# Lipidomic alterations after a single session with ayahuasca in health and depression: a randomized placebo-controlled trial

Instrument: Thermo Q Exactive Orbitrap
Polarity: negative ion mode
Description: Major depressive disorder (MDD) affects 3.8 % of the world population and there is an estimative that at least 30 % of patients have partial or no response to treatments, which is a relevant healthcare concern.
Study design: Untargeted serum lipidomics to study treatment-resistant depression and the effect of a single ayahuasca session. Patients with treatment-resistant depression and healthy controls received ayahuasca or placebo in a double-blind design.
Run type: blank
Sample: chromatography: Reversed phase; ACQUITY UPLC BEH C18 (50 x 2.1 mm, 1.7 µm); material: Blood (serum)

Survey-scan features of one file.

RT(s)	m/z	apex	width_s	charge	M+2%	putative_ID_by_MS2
305	143.1077	1.5e6	55	-	-	C8H15O2-
413	143.1077	1.5e6	83	-	-	C8H15O2-
445	143.1077	1.4e6	6	-	-	C8H15O2-
483	762.5850	3.8e5	26	-	-
485	684.5975	4.5e5	18	-	-
485	546.2591	2.0e6	53	1	16
486	469.2840	9.4e6	84	-	-
486	686.5688	4.8e5	20	-	-
487	519.2400	1.4e6	85	1	41
487	491.2437	7.2e5	74	-	-
487	471.2819	7.1e5	26	-	-
487	417.3230	4.3e5	23	-	-
488	112.9857	1.6e6	20	-	-	C2F3O2-
489	842.5920	3.9e5	43	-	-
491	489.2474	1.6e6	82	-	-
494	470.2795	2.0e6	83	-	-
494	468.2818	3.5e7	83	-	-
494	761.5818	6.7e5	31	-	-
494	490.2511	4.7e5	69	-	-
494	137.0275	4.4e5	33	-	-
502	465.2801	7.4e5	15	-	-
502	279.2330	5.2e5	49	1	-
502	437.2766	4.8e5	33	-	-
502	279.9181	4.7e5	6	-	-
506	311.2956	4.3e5	30	-	-
507	465.5742	4.0e5	13	-	-
511	112.9857	1.9e6	39	-	-	C2F3O2-
512	337.2360	3.7e5	36	-	-
513	465.5813	3.7e5	17	-	-
516	375.2936	5.0e5	17	-	-
516	441.2632	2.4e7	75	1	36
516	389.3094	9.5e6	59	1	4
516	452.2950	4.1e6	70	-	-
516	519.2791	3.2e6	74	1	-
516	124.9914	1.6e6	54	-	-
516	683.5944	9.8e5	48	-	-
516	547.3132	8.1e5	58	-	-
516	853.5895	6.5e5	17	1	32
516	466.2750	5.8e5	65	-	-
516	445.2576	5.3e5	58	1	-
516	459.3282	4.9e5	25	1	-
516	775.6130	3.8e5	4	-	-
516	387.0260	3.7e5	21	-	-
518	661.5259	1.0e6	30	1	-
518	543.2295	7.6e5	50	1	-
519	543.2849	2.6e6	62	1	-
519	689.5581	1.4e6	46	-	-
519	483.2637	8.2e5	51	-	-
521	465.3615	3.5e5	18	-	-
521	465.5679	3.9e5	7	1	-
522	453.2986	4.7e5	9	-	-
522	509.3521	3.8e5	17	-	-
525	137.0271	3.6e5	4	-	-
527	539.3252	6.4e5	59	-	-
527	137.0274	4.9e5	10	-	-
530	465.0341	4.0e5	9	-	-
534	697.3268	4.2e5	22	-	-
534	602.3101	3.7e5	51	1	-
535	495.3372	3.6e5	29	-	-
536	465.3075	2.6e8	69	1	7
536	405.2862	6.9e6	68	1	7
536	493.3386	4.6e6	101	-	-
536	617.3231	2.1e6	90	-	-
536	593.2770	1.8e6	95	-	-
536	365.2664	7.2e5	48	-	-
536	690.5607	6.6e5	18	1	-
536	775.6129	6.4e5	6	-	-
536	675.2912	5.6e5	31	-	-
536	615.2720	5.3e5	23	-	-
536	693.2473	4.5e5	46	-	-
537	465.0468	3.9e5	4	-	-
537	545.2848	3.8e5	7	-	-
538	469.3113	6.2e5	62	-	-
539	465.0422	5.1e5	8	-	-
539	453.2892	1.1e6	65	-	-
539	465.3349	1.0e6	18	1	-
540	479.3225	1.1e6	88	-	-
540	601.3087	8.0e5	90	-	-
540	603.2510	7.1e5	48	-	-
540	507.4779	5.2e5	22	-	-
541	451.2921	1.5e7	69	-	-
541	468.3082	4.1e6	68	-	-
541	444.2627	2.6e6	74	-	-
541	465.3422	1.6e6	68	1	-
541	494.3415	1.5e6	104	-	-
541	465.3518	6.6e5	67	-	-
541	217.0139	4.1e5	29	-	-
542	620.2978	6.9e5	82	-	-
542	556.3044	9.2e5	89	-	-
543	531.2850	4.3e5	69	-	-
544	669.2960	1.0e6	55	-	-
547	615.3241	9.4e6	96	-	-
547	592.2818	1.5e6	98	-	-
548	555.3030	2.3e6	88	-	-
549	639.2645	5.1e5	58	-	-
549	465.5751	4.4e5	4	1	-
549	279.9180	3.6e5	6	-	-
550	594.2789	7.9e5	64	-	-
550	585.3313	5.4e5	56	-	-
550	670.2976	5.2e5	51	-	-
552	616.3260	4.5e6	90	-	-
552	864.5765	6.9e5	22	-	-
554	557.3005	5.0e5	63	1	-
555	865.5794	4.1e5	22	-	-
556	591.2799	3.7e6	94	-	-
557	618.3247	7.0e5	88	-	-
558	639.5685	3.9e5	7	-	-
560	496.3127	6.4e5	113	-	-
562	618.2989	3.3e6	102	1	-
567	137.0275	3.9e5	10	-	-
568	465.3347	4.5e5	7	-	-
573	217.0138	3.8e5	64	-	-
599	667.5998	2.4e6	9	1	13
599	670.5743	9.7e5	8	1	-
600	643.5550	7.2e5	9	1	-
602	137.0275	4.3e5	9	-	-
603	841.5798	6.0e5	21	-	-
605	549.5254	3.7e5	33	-	-
606	840.5764	1.2e6	22	-	-
608	137.0274	4.3e5	4	-	-
610	510.3290	1.6e6	67	1	-
610	483.3099	1.3e6	23	1	39
611	507.3543	1.5e7	24	1	6	C26H51O9-
611	561.3263	3.6e5	12	-	-
612	279.9179	4.7e5	3	-	-
612	447.3334	3.8e5	19	-	-
612	141.0111	3.5e5	11	-	-
613	380.0328	3.6e5	75	-	-
614	317.0369	1.5e6	151	-	-
615	367.3581	6.8e5	13	-	-
618	174.9547	5.4e5	43	-	-
618	377.0582	7.6e5	62	-	-
618	389.0767	3.5e5	52	-	-
619	742.2989	4.1e5	16	-	-
620	288.9093	5.5e5	31	-	-
621	355.0108	3.7e5	69	-	-
621	336.9520	3.5e5	47	-	-
622	173.9575	8.3e5	50	-	-
622	312.8992	3.7e5	35	-	-
623	172.9579	7.7e6	50	-	-
623	390.9142	5.3e5	42	-	-
623	643.3559	4.4e5	24	1	-
623	256.9461	4.1e5	36	-	-
623	997.8300	7.3e5	5	1	-
623	490.8733	5.5e5	25	-	-
624	284.9907	1.2e6	49	-	-
624	406.2890	7.2e5	47	-	-
624	392.9054	5.1e5	39	-	-
624	237.9928	4.8e5	19	-	-
624	293.8914	4.6e5	41	-	-
624	217.0138	4.5e5	15	-	-
624	394.9799	4.3e5	50	-	-
624	423.4210	4.0e5	25	-	-
624	318.0369	3.6e5	39	-	-
625	965.8514	1.1e6	6	1	32
625	941.8067	4.8e5	6	1	51
625	472.9172	3.9e5	28	-	-
625	759.5660	3.5e5	20	-	-
625	310.9022	2.0e6	39	-	-
625	412.9505	4.3e5	46	-	-
626	127.0013	2.8e6	53	-	-
626	292.9461	6.1e5	36	-	-
626	765.2875	5.8e5	23	-	-
626	802.2653	4.5e5	10	-	-
626	408.8700	4.2e5	46	-	-
627	591.5727	8.8e5	14	-	-
627	311.9016	4.7e5	18	-	-
628	524.3336	3.0e6	31	-	-
628	543.2849	1.2e6	41	-	-
628	286.9122	1.2e6	49	-	-
628	232.9790	8.6e5	43	-	-
628	741.2979	7.3e5	17	-	-
628	370.8689	6.9e5	31	1	-
628	561.2875	6.8e5	23	-	-
628	743.2953	5.7e5	17	1	-
628	314.9280	2.0e6	49	-	-
628	254.9488	1.7e6	41	-	-
628	233.9243	9.0e5	39	-	-
628	868.6081	7.4e5	32	1	-
628	801.2641	5.6e5	13	-	-
628	768.3158	4.8e5	16	1	-
628	765.3412	4.7e5	4	-	-
628	803.2632	4.5e5	12	-	-
628	593.3186	3.8e5	15	-	-
629	154.9474	4.1e6	49	-	-
629	210.9318	8.8e5	34	-	-
629	615.2707	7.2e5	20	1	-
629	766.2885	3.9e5	16	-	-
630	434.8616	7.5e5	34	-	-
630	255.9489	4.3e5	33	-	-
630	523.3314	8.7e6	29	-	-
630	451.2920	7.4e6	44	1	7
630	232.9247	5.9e6	46	-	-
630	292.8917	2.0e6	41	-	-
630	657.3716	1.9e6	19	1	30
630	660.3461	8.7e5	14	1	-
630	633.3274	7.2e5	18	1	56
630	543.2304	6.7e5	21	-	-
630	318.9955	6.3e5	44	-	-
630	217.0127	5.2e5	31	-	-
630	213.0257	4.2e5	91	-	-
630	483.2636	3.9e5	35	-	-
631	537.3471	1.1e8	26	1	12
631	540.3216	1.5e7	29	1	13
631	513.3025	1.0e7	19	1	41
631	477.3258	3.7e6	25	1	-
631	591.3184	2.6e6	18	1	-
631	444.2626	1.7e6	41	-	-
631	254.9611	1.5e6	50	-	-
631	519.2404	1.2e6	33	1	-
631	597.3500	7.7e5	14	1	-
631	143.0211	6.5e5	74	-	-
631	336.9645	5.5e5	38	-	-
631	238.9896	5.0e5	34	-	-
631	476.9846	4.6e5	21	-	-
631	594.2790	4.3e5	27	-	-
631	291.0078	4.0e5	31	-	-
631	592.5756	3.9e5	16	-	-
632	390.3127	1.4e6	84	-	-
632	219.0070	1.1e6	92	-	-
632	525.3300	1.0e6	27	1	-
632	675.2914	6.1e5	39	1	-
632	360.9769	5.0e5	39	-	-
632	480.3256	4.3e5	21	-	-
632	209.0044	4.0e5	30	-	-
632	202.9875	4.4e6	67	1	-
632	208.9347	1.9e6	47	-	-
632	414.8870	9.0e5	43	-	-
632	187.0099	5.2e5	46	-	-
632	155.9470	5.2e5	41	-	-
632	276.9432	4.4e5	48	-	-
633	374.8946	1.4e6	44	-	-
633	270.9262	9.6e5	47	-	-
633	451.4522	5.6e5	15	1	-
633	541.3477	5.6e5	19	-	-
633	544.2870	5.1e5	31	-	-
633	603.2518	3.8e5	30	-	-
633	693.3387	3.7e5	16	-	-
634	441.2632	1.5e7	48	1	-
634	381.3739	6.8e5	11	-	-
634	315.9276	4.6e5	38	-	-
634	750.3043	3.9e5	21	-	-
634	294.8885	3.7e5	36	-	-
635	535.3862	4.9e5	24	-	-
635	474.8540	4.3e5	39	-	-
635	448.9970	4.2e5	46	-	-
635	557.3000	3.7e5	8	-	-
635	741.3356	1.0e6	23	-	-
635	521.2373	5.2e5	28	-	-
635	724.2879	4.7e5	27	-	-
635	670.2982	4.1e5	23	-	-
635	621.4734	3.6e5	13	-	-
636	443.2597	5.7e6	47	-	-
636	218.0064	5.4e6	216	-	-
636	236.9923	2.6e6	56	-	-
636	234.9216	6.7e5	45	-	-
636	216.9921	6.1e5	161	-	-
636	743.3354	3.6e5	17	-	-
637	470.2796	9.6e5	36	-	-
637	412.8955	8.6e5	41	-	-
637	137.0275	7.6e5	23	-	-
637	218.9993	6.4e5	74	-	-
637	196.9944	3.9e5	21	-	-
637	687.3099	6.4e5	37	1	-
637	330.8928	5.8e5	41	-	-
637	141.0112	4.7e5	25	-	-
637	375.8946	4.1e5	39	-	-
637	428.9153	3.9e5	32	-	-
638	352.9292	2.0e6	55	-	-
638	566.3808	1.2e6	22	-	-
638	382.0127	6.3e5	85	-	-
639	223.0201	3.5e6	97	-	-
639	456.9956	1.8e6	101	-	-
639	818.5925	1.2e6	33	-	-
639	673.3487	9.0e5	26	-	-
639	723.2866	6.7e5	19	-	-
639	494.8994	4.8e5	26	-	-
639	478.9341	4.5e5	28	-	-
639	711.3041	3.7e5	16	-	-
640	605.4800	2.2e6	6	1	-
640	137.0275	6.8e5	4	-	-
640	581.4348	5.1e5	5	-	-
640	687.3641	9.8e6	23	1	28
640	565.3783	2.3e6	28	-	-
640	742.3374	6.1e5	19	-	-
640	547.3130	5.6e5	33	-	-
641	627.3424	3.3e6	20	1	27
641	663.3198	3.2e6	21	1	57
641	690.3383	3.2e6	19	1	29
641	747.3312	1.3e6	29	1	41
641	396.9310	1.1e6	47	-	-
641	366.9935	9.4e5	42	-	-
641	336.9099	6.0e5	43	-	-
641	314.9807	3.6e5	38	-	-
642	465.4677	6.1e5	12	1	-
642	551.3629	5.5e5	18	-	-
642	352.9486	5.4e5	41	-	-
642	725.2845	5.3e5	20	-	-
642	284.0305	5.0e5	23	-	-
642	674.3498	4.3e5	28	-	-
642	418.9678	4.1e5	51	-	-
642	531.2845	3.6e5	51	-	-
642	299.0062	1.2e7	141	1	-
642	418.9134	5.9e5	41	-	-
642	141.0114	4.5e5	9	-	-
642	156.0014	3.8e5	36	-	-
643	299.0809	1.9e6	137	-	-
643	220.9960	1.8e6	116	-	-
643	633.6193	9.1e5	14	1	-
644	142.0202	3.0e6	102	-	-
644	395.3896	8.1e5	8	1	-
644	611.3656	4.9e5	29	-	-
644	516.9356	4.5e5	38	-	-
644	396.9831	3.6e5	54	-	-
645	215.0051	2.6e6	65	-	-
645	274.9718	1.3e6	55	-	-
645	837.3268	6.7e5	20	1	54
645	873.3033	5.2e5	21	1	-
645	400.9986	7.9e5	56	-	-
645	250.9816	6.0e5	56	-	-
645	358.9461	5.4e5	54	-	-
645	568.3533	4.7e5	22	-	-
646	141.0112	4.2e5	29	-	-
646	574.9656	4.1e5	38	-	-
646	705.6765	3.7e5	6	-	-
647	305.0233	2.5e6	103	-	-
647	819.5957	6.7e5	32	-	-
647	759.4036	3.5e5	18	-	-
648	217.0140	5.9e5	33	-	-
648	356.9750	5.0e5	23	-	-
648	229.0381	4.5e5	49	-	-
648	141.0215	4.4e5	30	-	-
648	875.3016	3.8e5	26	-	-
650	374.9923	3.9e6	97	1	-
650	434.9322	8.1e5	52	-	-
651	141.0227	5.2e5	82	-	-
651	242.1763	3.9e5	15	-	-
652	389.3094	5.2e6	125	-	-
652	519.2792	2.0e6	53	1	-
652	493.4993	7.4e5	11	1	-
652	353.0137	7.3e5	83	-	-
652	623.5736	5.0e5	5	-	-
652	409.4051	5.3e5	20	-	-
652	297.0081	3.8e5	47	-	-
653	239.0597	7.8e5	93	-	-
654	507.5146	8.0e5	11	-	-
654	747.7234	3.6e5	10	-	-
655	463.0126	1.7e6	110	1	-
655	675.6664	1.0e6	10	1	-
655	545.0155	5.6e5	87	-	-
655	334.9930	3.6e5	17	-	-
657	302.9992	3.6e5	61	-	-
657	198.0481	6.4e5	89	-	-
658	381.0093	4.8e6	117	-	-
658	379.2526	6.4e5	66	-	-
658	300.0810	3.5e5	58	-	-
659	423.4210	8.1e5	6	1	-
659	609.3866	7.7e5	21	1	-
659	538.9987	7.0e5	113	-	-
659	651.6051	1.0e6	6	1	-	C40H79N2O4-
659	627.5605	4.0e5	5	-	-
660	654.5793	4.4e5	6	-	-
660	949.8553	4.3e5	7	1	-
661	387.0263	1.1e6	82	-	-
661	717.7137	8.9e5	10	1	-
664	908.5651	8.1e5	14	1	-
664	789.7702	3.9e5	10	-	-
665	535.5462	7.5e5	9	1	-
665	914.5590	4.3e5	15	-	-
665	839.5756	4.0e5	13	-	-
665	437.4366	3.7e5	17	-	-
665	1039.5292	6.4e5	14	-	-
665	859.5672	3.7e5	14	-	-
666	793.5670	1.3e6	14	-	-
666	1004.6089	3.6e5	13	-	-
667	389.2735	1.2e6	5	1	-
667	773.5974	6.5e5	6	1	-
667	857.5665	1.9e6	14	-	-
667	549.5617	8.4e5	9	1	-
667	759.7601	6.1e5	9	-	-
667	913.5572	5.3e5	19	-	-
667	1040.5322	5.3e5	14	1	77
667	981.5620	5.2e5	15	-	-
667	749.5535	4.4e5	5	1	-
668	979.5602	5.6e5	10	-	-
668	351.2210	4.6e5	61	-	-
669	137.0275	9.0e5	49	-	-
669	198.0523	7.0e5	88	-	-
670	856.5612	3.0e6	16	-	-
670	451.4525	5.3e5	15	-	-
670	701.5944	4.5e5	23	1	-
670	760.7636	3.8e5	8	-	-
670	881.6220	3.8e5	12	-	-
670	853.5908	1.1e7	14	1	32
670	829.5466	4.5e6	15	1	60
670	907.5625	1.0e6	15	-	-
670	858.5667	9.6e5	15	-	-
670	794.5709	7.7e5	14	1	-
671	935.5939	8.1e5	15	1	-
672	867.6082	4.2e5	18	-	-
